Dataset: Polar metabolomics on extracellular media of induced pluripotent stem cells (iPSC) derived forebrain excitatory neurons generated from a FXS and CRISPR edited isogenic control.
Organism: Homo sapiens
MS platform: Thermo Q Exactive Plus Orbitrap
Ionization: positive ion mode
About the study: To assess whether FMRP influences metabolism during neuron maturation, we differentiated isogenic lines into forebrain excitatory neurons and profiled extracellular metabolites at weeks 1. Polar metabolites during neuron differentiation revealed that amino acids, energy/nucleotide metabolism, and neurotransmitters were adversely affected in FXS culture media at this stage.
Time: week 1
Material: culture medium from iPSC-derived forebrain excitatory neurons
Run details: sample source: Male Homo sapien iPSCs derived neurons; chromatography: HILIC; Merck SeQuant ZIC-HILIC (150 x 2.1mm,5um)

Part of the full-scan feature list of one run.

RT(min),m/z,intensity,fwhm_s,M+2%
6.01,759.267,4.3e5,11,-
6.01,222.116,3.0e5,16,-
6.01,302.114,2.7e5,11,-
6.01,164.092,1.9e5,9,-
6.01,244.129,1.4e5,11,-
6.03,159.076,4.9e5,16,-
6.03,521.169,4.1e5,13,-
6.03,189.068,3.3e5,14,-
6.03,781.248,2.6e5,6,-
6.03,143.073,2.2e5,14,-
6.03,142.065,2.0e5,13,-
6.03,212.104,1.3e5,17,-
6.03,409.187,1.1e5,6,-
6.03,120.066,1.1e5,10,-
6.03,186.076,8.0e4,13,-
6.05,130.065,3.8e5,26,-
6.05,205.087,3.8e5,13,-
6.05,190.107,3.7e5,49,-
6.05,201.087,2.7e5,13,-
6.05,160.076,1.8e5,11,-
6.05,470.143,1.7e5,4,-
6.05,212.084,1.5e5,16,-
6.05,481.143,1.5e5,9,-
6.05,372.319,1.3e5,49,-
6.05,369.216,1.2e5,29,-
6.05,732.256,1.2e5,7,-
6.05,170.081,1.2e5,13,-
6.05,106.053,9.2e4,13,-
6.05,108.069,8.6e4,30,-
6.08,227.079,4.4e5,10,-
6.08,202.108,1.3e5,22,-
6.08,135.092,1.3e5,37,-
6.08,465.165,1.1e5,10,-
6.08,231.113,8.0e4,17,-
6.08,509.141,7.7e4,9,-
6.08,487.148,7.7e4,7,-
6.10,155.118,2.8e5,44,-
6.10,158.118,2.3e5,33,-
6.10,543.150,2.1e5,9,-
6.10,74.061,2.1e5,35,-
